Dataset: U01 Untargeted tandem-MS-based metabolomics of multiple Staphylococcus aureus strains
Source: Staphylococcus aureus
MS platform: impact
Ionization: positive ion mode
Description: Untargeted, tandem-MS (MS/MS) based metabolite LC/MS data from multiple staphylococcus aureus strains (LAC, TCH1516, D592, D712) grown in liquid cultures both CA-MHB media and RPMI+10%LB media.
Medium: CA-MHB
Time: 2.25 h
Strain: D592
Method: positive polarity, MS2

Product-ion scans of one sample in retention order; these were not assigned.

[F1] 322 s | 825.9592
199.1083 22
227.1034 42
229.1192 16
230.1141 32
296.1982 29
331.1617 19
344.1825 100
345.1856 21
455.2649 18
583.3239 53
584.3279 17
707.4091 22
725.4195 48
726.4243 18

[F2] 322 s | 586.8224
120.0791 63
166.0867 52
171.1467 35
183.1482 48
199.1103 72
217.1350 34
227.1059 75
229.1558 43
245.1250 92
342.1853 71
427.2756 52
455.2692 73
583.3323 100
584.3343 49

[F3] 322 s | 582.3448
127.0849 6
130.0495 5
147.0767 24
155.0793 14
169.1378 5
183.1481 22
211.1454 31
217.1373 7
227.1039 8
244.1299 100
245.1330 19
310.2121 17
484.2916 6
512.2891 5

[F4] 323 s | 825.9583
197.1278 19
199.1068 22
227.1030 43
230.1136 33
296.1969 28
331.1606 22
344.1820 100
345.1841 17
455.2646 19
583.3245 54
584.3262 19
626.3500 18
707.4078 23
725.4182 42

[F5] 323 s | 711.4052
199.1080 41
227.1027 51
229.1191 20
247.1299 11
296.1979 9
298.1779 25
342.1833 14
344.1831 100
345.1856 18
397.2465 37
455.2675 17
496.3152 29
583.3270 38
584.3320 15

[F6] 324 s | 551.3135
120.0782 41
183.1456 52
197.1271 46
199.1068 48
217.1325 62
227.1015 39
229.1540 100
230.1133 41
244.1296 53
245.1258 89
420.1599 40
438.1675 43
455.2636 43
533.2325 70

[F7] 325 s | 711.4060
197.1286 10
199.1082 41
227.1038 55
229.1188 21
247.1309 10
298.1781 29
342.1822 16
344.1836 100
345.1865 17
397.2462 37
455.2666 17
496.3149 27
583.3281 35
584.3293 13

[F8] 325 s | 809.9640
200.1395 6
228.1351 3
263.1390 41
264.1435 5
360.1921 100
361.1953 19
409.2469 3
638.3517 8

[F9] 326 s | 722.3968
171.1133 18
197.1269 28
199.1075 55
227.1031 56
229.1183 24
296.1969 28
298.1749 49
342.1817 23
344.1819 100
345.1864 20
369.2500 19
397.2436 50
496.3144 42
583.3210 31

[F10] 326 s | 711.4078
197.1265 19
199.1076 54
227.1026 70
229.1160 27
229.1522 19
296.1979 17
298.1773 29
342.1807 22
344.1818 100
397.2441 43
455.2657 24
496.3130 40
583.3207 38
584.3284 17

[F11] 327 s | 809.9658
197.1277 4
200.1393 8
228.1340 3
229.1545 4
263.1382 39
264.1427 6
308.1954 5
360.1921 100
361.1959 20
362.1973 4
638.3481 7

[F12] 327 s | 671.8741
169.1331 70
197.1287 100
199.1078 30
227.1010 45
229.1181 23
229.1550 19
296.1974 75
297.1997 19
342.1815 28
344.1822 60
345.1838 15
395.2645 30
455.2627 15
583.3171 29

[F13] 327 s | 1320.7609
296.1941 16
395.2657 6
455.2674 12
492.3221 7
583.3234 18
584.3259 7
849.5261 9
850.5193 8
926.4949 62
927.4965 29
928.5030 8
977.5842 17
978.5815 9
1320.7556 100

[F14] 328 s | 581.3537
110.0668 24
136.0732 49
137.0773 15
183.1489 21
200.1382 14
223.1561 14
229.1544 100
230.1562 24
235.1416 35
236.1464 16
251.1496 22
348.2030 20
392.2315 17
461.2823 14

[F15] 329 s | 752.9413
183.1492 10
211.1433 11
227.1003 6
229.1551 23
230.1548 7
245.1161 7
263.1387 36
337.2167 6
360.1918 100
361.1947 25
383.2290 7
459.2670 6
622.0178 8
751.4330 8

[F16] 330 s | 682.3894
169.1327 11
173.1286 15
183.1475 11
197.1281 25
226.1174 26
229.1540 12
263.1373 60
296.1950 19
340.1613 25
360.1914 100
361.1948 29
425.2488 11
453.2407 31
653.3535 10

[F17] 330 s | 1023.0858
263.1393 15
340.1621 5
360.1911 100
361.1947 20
453.2423 5
459.2621 5
638.3469 3
653.3564 10
654.3613 4

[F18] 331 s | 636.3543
120.0799 42
166.0860 39
171.1484 42
199.1094 33
217.1303 31
226.1181 27
227.1021 64
245.1280 41
265.1540 22
342.1854 27
455.2657 30
472.2937 26
583.3204 100
584.3287 31

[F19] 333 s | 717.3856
169.1336 36
245.1137 100
246.1155 17
292.1318 12
310.1402 17
342.1832 24
381.2143 31
409.2083 55
410.2118 13
455.2682 26
508.2773 43
583.3248 50
584.3279 18
607.3483 12

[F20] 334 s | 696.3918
120.0800 8
200.1390 49
228.1358 12
245.1144 100
246.1207 12
342.1855 25
427.2701 13
455.2670 18
472.2940 11
537.3031 9
555.3277 9
583.3292 34
584.3330 13
638.3556 11

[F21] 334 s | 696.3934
120.0795 9
200.1376 49
217.1339 9
228.1325 14
245.1125 100
246.1155 11
342.1812 24
427.2654 11
455.2651 19
472.2903 10
583.3218 32
584.3227 12
620.3360 9
638.3478 17

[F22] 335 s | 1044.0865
245.1126 100
246.1161 11
342.1804 7
355.1595 6
373.1726 6
455.2638 7
583.3235 32
584.3256 12
638.3499 5
827.4304 39
828.4342 21
829.4357 6
865.4797 5
1032.6001 7

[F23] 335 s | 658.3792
120.0800 18
183.1483 14
195.1104 14
197.1262 11
211.1415 21
217.1305 15
245.1142 100
342.1809 34
358.2113 11
427.2736 10
455.2662 27
583.3228 36
584.3300 11
638.3446 11

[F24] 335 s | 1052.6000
200.1376 9
228.1342 6
245.1126 100
246.1182 12
308.1954 6
373.1739 6
455.2645 8
583.3242 26
584.3239 11
827.4269 40
828.4308 19
941.0154 21
941.5134 15
942.0167 9

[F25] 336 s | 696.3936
155.1179 8
195.1124 8
200.1399 49
217.1339 11
228.1343 11
245.1143 100
246.1183 12
342.1829 19
427.2719 10
455.2664 19
472.2949 9
583.3240 33
584.3253 10
638.3542 15

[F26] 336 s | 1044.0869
245.1137 100
246.1162 11
342.1841 7
355.1618 6
373.1718 6
455.2705 8
472.2948 5
583.3264 31
584.3287 10
638.3524 5
827.4327 42
828.4360 19
865.4778 5
1032.6162 7

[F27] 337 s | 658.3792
120.0792 20
183.1485 16
195.1163 12
211.1436 25
217.1323 16
245.1149 100
246.1156 17
342.1801 31
427.2697 16
455.2672 19
472.2913 12
583.3210 35
584.3249 15
638.3504 13

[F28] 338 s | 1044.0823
245.1128 100
246.1176 13
342.1822 7
355.1611 6
373.1712 6
455.2652 8
472.2925 6
583.3227 32
584.3277 12
638.3516 6
827.4285 38
828.4337 17
829.4404 5
1032.6060 8

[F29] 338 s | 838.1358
226.1198 8
245.1145 100
246.1175 12
340.1638 13
342.1835 11
453.2484 14
455.2657 11
583.3273 34
584.3309 11
638.3568 11
653.3627 17
821.4249 15
822.4246 9
827.4359 16

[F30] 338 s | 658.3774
120.0794 19
188.0713 27
195.1122 15
197.1304 13
217.1343 16
245.1142 100
246.1151 16
342.1808 27
358.2124 14
427.2676 13
455.2667 32
583.3227 47
584.3300 19
638.3529 16

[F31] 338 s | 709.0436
141.1014 14
155.1160 15
183.1112 18
183.1486 23
200.1382 100
211.1443 21
228.1353 21
229.1538 20
245.1141 24
454.2328 14
482.2144 11
632.9976 55
633.3333 61
633.6680 33

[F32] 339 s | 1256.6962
245.1129 84
373.1708 12
453.2485 14
455.2639 14
583.3267 51
584.3302 18
635.3547 13
636.3423 10
653.3634 44
654.3704 15
827.4305 100
828.4337 45
829.4367 13
1032.6113 12

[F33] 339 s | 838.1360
226.1181 10
245.1129 100
246.1167 11
340.1614 18
342.1811 15
453.2453 17
455.2632 12
472.2897 7
583.3227 32
584.3273 12
638.3488 12
653.3605 17
821.4168 10
827.4288 15

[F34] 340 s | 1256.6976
245.1128 76
453.2458 11
455.2648 12
583.3220 50
584.3278 18
635.3472 10
636.3441 10
653.3616 45
654.3631 16
827.4277 100
828.4304 46
829.4327 13
926.4947 10
1032.6066 13

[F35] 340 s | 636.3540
120.0786 45
183.1460 31
199.1055 53
211.1415 59
217.1328 40
219.1485 35
227.1028 72
229.1158 31
245.1253 38
247.1448 55
342.1812 41
344.1799 100
455.2666 46
583.3224 29

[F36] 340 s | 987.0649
245.1124 100
246.1174 11
342.1812 10
344.1885 5
355.1601 10
455.2613 10
472.2925 6
555.3336 5
583.3233 35
584.3250 12
638.3503 7
751.4296 7
827.4256 23
828.4371 13

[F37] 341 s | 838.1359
226.1188 7
245.1130 100
246.1158 11
340.1611 16
342.1814 11
453.2444 18
455.2628 14
472.2915 8
583.3223 35
584.3237 13
638.3489 11
653.3611 17
821.4163 16
827.4297 15

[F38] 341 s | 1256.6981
245.1126 95
340.1595 12
355.1655 12
453.2437 15
455.2625 12
583.3241 61
584.3277 22
635.3524 12
653.3612 47
654.3613 14
827.4268 100
828.4296 52
829.4381 16
1032.6039 11

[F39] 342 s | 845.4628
226.1198 8
229.1524 13
245.1133 92
246.1173 13
340.1631 18
342.1833 14
453.2474 15
455.2714 9
583.3220 33
635.3540 9
638.3528 10
653.3604 17
827.4361 12
843.4026 100

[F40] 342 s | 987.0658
230.1133 6
245.1139 100
246.1180 13
342.1842 11
355.1603 7
373.1709 8
455.2646 13
472.2965 6
583.3261 28
584.3267 12
751.4299 7
827.4336 23
828.4314 15
984.4850 7

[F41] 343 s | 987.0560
245.1127 100
246.1150 10
314.1855 5
342.1765 7
355.1594 7
373.1707 6
455.2659 9
456.2714 6
583.3216 27
584.3256 14
827.4343 22
828.4288 13
829.4362 5
984.4729 8

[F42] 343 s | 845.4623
120.0783 9
195.1139 9
229.1543 40
245.1146 100
246.1026 10
355.1545 8
453.2661 10
455.2654 10
583.3391 22
653.3470 11
749.4310 14
771.4138 9
827.4435 9
843.4059 88

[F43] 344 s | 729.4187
199.1091 37
200.1371 95
227.1019 70
228.1349 33
229.1532 33
245.1269 27
342.1785 49
344.1813 100
358.2146 23
455.2720 43
472.3022 24
583.3249 96
584.3270 48
638.3470 40

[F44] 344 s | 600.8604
110.0703 14
116.0654 7
127.0822 9
155.0810 30
183.1484 14
197.1354 7
215.1407 8
217.1319 8
228.1716 9
229.1530 100
230.1576 13
251.1469 7
279.1517 8
348.1998 19

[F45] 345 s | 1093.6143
199.1060 6
227.1017 21
344.1801 100
345.1819 15
454.2253 7
455.2641 7
472.2362 9
583.3210 24
584.3233 10
865.4708 8
926.4918 45
927.4945 25
928.4982 7
1032.6018 6

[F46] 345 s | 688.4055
183.1483 67
211.1431 76
222.1235 73
227.1010 40
229.1527 34
245.1282 24
250.1167 98
326.2082 41
344.1819 38
363.2039 100
460.2592 33
573.3371 37
583.3217 58
688.4006 36

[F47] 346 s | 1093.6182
227.1017 21
229.1178 7
344.1805 100
345.1848 18
455.2636 7
472.2385 8
583.3210 25
584.3235 8
638.3502 6
865.4752 6
926.4946 47
927.4988 25
928.4999 8
1032.6063 7

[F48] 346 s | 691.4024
183.1481 49
199.1050 44
211.1421 59
227.0995 63
229.1526 33
245.1294 28
250.1163 44
308.1960 26
342.1784 31
344.1792 100
363.2013 32
455.2636 56
583.3224 91
584.3203 47

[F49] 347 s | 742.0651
155.1160 15
183.1121 17
183.1472 13
200.1377 100
201.1393 9
211.1447 11
228.1339 19
344.1815 14
632.9940 9
666.0200 44
666.3533 45
666.6865 31
667.0200 11
667.3571 9

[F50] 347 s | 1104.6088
200.1382 10
227.1015 20
344.1801 100
345.1836 17
472.2372 11
583.3192 17
584.3225 7
926.4930 33
927.4934 20
928.4971 8
990.5399 18
991.0432 26
991.5419 12
1104.6022 17

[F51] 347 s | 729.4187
183.1124 19
199.1078 42
200.1390 98
227.1030 57
228.1339 24
229.1190 26
245.1284 21
342.1811 39
344.1827 100
455.2651 35
472.2923 19
583.3239 74
584.3256 25
638.3508 36

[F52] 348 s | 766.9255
169.1327 40
227.1027 37
310.1409 39
344.1821 69
381.2143 48
409.2099 100
410.2117 22
455.2665 24
480.2847 26
508.2768 74
509.2820 24
583.3253 70
584.3287 27
607.3475 22

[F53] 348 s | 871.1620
199.1087 17
226.1207 10
227.1033 33
340.1642 19
342.1825 14
344.1829 100
345.1866 19
453.2468 22
455.2666 16
583.3262 50
584.3289 18
638.3539 14
653.3660 33
654.3677 12

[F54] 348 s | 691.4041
183.1482 31
199.1070 38
211.1470 22
217.1357 24
227.1037 75
229.1209 30
245.1303 21
342.1830 58
344.1826 100
427.2687 28
455.2634 44
472.2944 25
583.3242 92
584.3331 32

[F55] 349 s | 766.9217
169.1331 41
199.1066 21
227.1019 36
310.1406 43
342.1817 26
344.1825 80
381.2135 47
409.2083 100
455.2656 28
480.2830 23
508.2771 77
509.2794 28
583.3236 75
584.3301 26

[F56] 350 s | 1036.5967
199.1084 8
227.1030 25
229.1192 7
342.1816 7
344.1830 100
345.1850 17
455.2651 8
472.2454 9
583.3232 25
584.3284 10
751.4351 7
926.5015 34
927.5093 16
928.5089 6

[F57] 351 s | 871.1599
199.1076 22
226.1178 15
227.1034 48
229.1196 16
340.1622 25
342.1848 19
344.1825 100
345.1864 18
453.2458 28
455.2669 21
583.3264 57
584.3282 20
638.3497 20
653.3621 31

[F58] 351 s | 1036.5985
199.1084 8
227.1036 19
229.1194 8
342.1868 6
344.1833 100
345.1857 14
455.2607 8
472.2455 6
583.3221 22
584.3272 8
751.4355 6
926.4996 29
927.5085 16
928.5080 5

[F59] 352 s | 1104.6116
227.1045 18
344.1829 100
345.1840 22
583.3290 23
584.3228 11
926.4998 37
927.5001 21
990.5469 20
991.0488 19
991.5557 16
1032.6077 10
1101.6007 14
1102.5985 10
1104.6053 15

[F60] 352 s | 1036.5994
199.1074 12
227.1028 28
229.1170 7
247.1276 7
342.1828 9
344.1818 100
345.1829 16
455.2649 8
472.2856 6
583.3242 29
584.3238 7
638.3495 6
926.5021 28
927.5104 14

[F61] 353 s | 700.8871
120.0793 12
127.0848 11
155.0803 26
183.1511 28
211.1454 33
217.1335 15
229.1539 100
230.1586 19
245.1257 16
286.1784 18
310.2151 17
383.2306 58
583.3583 10
611.3480 11

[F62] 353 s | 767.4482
183.1490 13
211.1441 12
227.1012 18
228.1341 18
229.1528 12
245.1138 100
246.1200 12
342.1801 15
344.1812 30
455.2616 20
472.2937 15
583.3254 49
584.3280 13
710.4228 24

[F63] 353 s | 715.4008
127.0880 12
155.0803 17
217.1238 13
227.1020 19
229.1543 100
230.1564 14
244.1283 12
245.1251 23
325.2029 12
326.2077 21
337.2248 18
344.1806 22
453.2452 12
583.3184 12

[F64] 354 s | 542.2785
136.0752 100
155.0793 77
183.1480 87
187.1072 43
213.0859 98
217.1327 46
229.1493 40
245.1277 53
284.1607 49
312.1545 50
337.2234 50
365.2184 40
447.2264 43
475.2169 44

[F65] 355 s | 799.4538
199.1095 15
211.1431 18
227.1022 15
229.1525 26
235.1432 16
245.1169 14
263.1413 36
344.1826 31
360.1913 100
361.1969 18
409.2441 17
455.2663 14
583.3314 26
638.3564 16

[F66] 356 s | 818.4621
199.1079 27
211.1452 16
227.1032 37
229.1198 20
229.1534 28
245.1217 14
310.2112 18
344.1831 100
345.1856 24
455.2654 15
583.3209 20
611.3577 15
710.4208 23
711.4222 16

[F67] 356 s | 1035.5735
245.1116 100
246.1159 14
344.1831 12
455.2640 10
537.3106 11
583.3239 51
584.3259 13
620.3415 10
638.3482 18
827.4292 39
828.4449 10
848.4424 10
1032.6038 15
1033.6047 10

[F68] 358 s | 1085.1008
337.2259 14
344.1822 84
365.2206 25
577.2993 15
583.3243 25
609.3328 20
638.3502 19
839.4298 15
926.4936 19
927.5021 19
1032.6083 21
1033.6123 11
1055.5471 12
1083.5547 100

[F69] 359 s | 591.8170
120.0783 17
136.0713 11
195.1123 13
217.1339 12
229.1485 20
245.1145 100
246.1107 26
328.2088 19
337.1896 14
342.1819 40
343.1841 12
455.2648 24
556.3386 13
583.3214 20

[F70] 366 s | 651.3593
183.1484 69
211.1454 52
212.1484 12
213.0745 19
229.1519 18
231.0894 15
232.0918 9
268.1097 10
298.1672 100
299.1641 10
326.1611 58
326.2046 17
327.1643 19
327.2142 13

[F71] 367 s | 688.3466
116.0696 15
183.1493 70
184.1524 10
211.1442 59
212.1465 9
229.1565 10
250.0611 13
268.0704 20
326.2089 21
335.1509 100
336.1547 24
363.1463 58
364.1536 17
460.2008 17

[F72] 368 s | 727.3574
183.1470 28
211.1445 61
229.1548 9
266.1306 14
312.1302 33
326.2081 26
327.2068 9
374.1620 100
375.1652 35
402.1579 57
403.1600 11
437.1935 70
438.2021 21
499.2058 13

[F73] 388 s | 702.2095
133.0843 13
149.0447 13
223.0621 33
225.0399 21
281.0498 24
285.0101 20
299.0629 33
341.0188 20
355.0709 100
356.0701 32
357.0613 19
359.0312 23
371.1031 17
429.0890 13

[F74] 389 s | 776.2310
223.0611 39
225.0429 23
266.9983 18
285.0076 40
297.0866 21
299.0580 57
300.0640 14
341.0161 40
355.0703 100
356.0726 31
357.0613 15
359.0257 38
371.0960 38
429.0863 25

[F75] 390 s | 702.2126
223.0651 34
225.0438 20
266.9959 14
281.0507 18
285.0077 24
299.0616 30
341.0152 25
342.0187 14
355.0690 100
356.0718 29
357.0673 20
359.0266 29
371.0978 32
429.0872 28

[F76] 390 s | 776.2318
223.0623 24
225.0488 11
267.0009 11
281.0518 14
285.0076 25
297.0924 11
299.0652 25
341.0152 23
355.0685 100
356.0714 42
357.0709 14
359.0292 27
371.0947 22
429.0876 29

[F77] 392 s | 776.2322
223.0626 35
225.0401 18
281.0519 14
285.0076 19
299.0622 38
341.0233 18
355.0712 100
356.0711 27
357.0669 19
359.0353 18
371.1029 32
372.1042 11
429.0895 18
430.0942 18

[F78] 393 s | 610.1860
149.0469 11
167.0507 9
221.0836 30
239.0962 14
266.9974 20
267.9961 8
281.0535 20
285.0106 23
299.0646 38
355.0716 100
356.0774 17
357.0683 9
400.9846 13
418.9945 10

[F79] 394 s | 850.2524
223.0591 27
239.0882 11
281.0535 19
299.0632 34
300.0553 11
343.0298 12
355.0701 100
356.0684 23
357.0713 18
359.0287 22
371.1018 30
372.1057 13
415.0322 13
429.0814 26

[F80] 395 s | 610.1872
149.0439 11
167.0570 14
221.0837 37
225.0428 8
239.0979 34
267.0024 27
281.0534 30
285.0121 26
299.0652 24
355.0717 100
356.0713 22
400.9889 10
415.0401 20
416.0424 10

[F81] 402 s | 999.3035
281.0478 14
285.0120 25
299.0616 24
341.0200 24
355.0676 100
356.0713 32
357.0677 18
359.0263 39
371.1041 53
372.1040 19
429.0842 36
430.0911 28
431.0783 16
445.1196 19

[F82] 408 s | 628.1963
223.0628 50
224.0638 12
225.0419 23
266.9984 17
281.0505 23
285.0116 30
299.0614 38
341.0207 15
355.0694 100
356.0710 32
357.0661 19
359.0283 16
371.1025 18
372.1016 12

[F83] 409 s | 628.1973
207.0336 14
223.0635 51
225.0460 44
267.0014 21
281.0523 23
285.0123 44
299.0633 54
300.0659 10
341.0182 11
355.0714 100
356.0733 29
357.0705 20
359.0315 19
371.1046 15

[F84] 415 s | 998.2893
223.0674 11
281.0503 19
285.0113 10
299.0617 29
300.0655 13
355.0673 100
356.0690 28
359.0303 29
371.1059 41
372.1039 19
429.0905 50
430.0963 12
445.1205 24
446.1160 16

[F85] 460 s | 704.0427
84.0818 6
222.9078 6
295.0685 5
312.7539 5
383.9005 5
516.7994 6
547.8395 5
643.9348 8
644.0115 100
645.0195 28

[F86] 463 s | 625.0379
413.9793 3
475.9987 4
477.9907 6
540.0096 12
541.0162 3
558.0201 4
622.0339 100
623.0364 32

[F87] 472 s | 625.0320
393.9674 3
477.9864 6
540.0034 13
541.0084 4
558.0151 5
622.0254 100
623.0294 28

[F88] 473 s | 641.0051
176.0660 28
258.1980 31
265.9459 28
290.9833 37
365.7981 30
368.8751 27
384.8015 26
385.0925 25
387.0236 28
508.1024 28
582.0060 57
602.0214 100
631.0188 31
640.9962 30

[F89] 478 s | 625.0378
393.9673 3
413.9746 3
455.9816 3
475.9908 4
477.9890 6
540.0043 13
541.0063 3
558.0159 5
622.0258 100
623.0292 33

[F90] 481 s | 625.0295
393.9695 3
477.9920 5
540.0082 14
558.0157 5
622.0298 100
623.0341 31

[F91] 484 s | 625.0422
393.9729 3
475.9930 3
477.9919 6
540.0051 15
558.0123 5
622.0284 100
623.0308 35
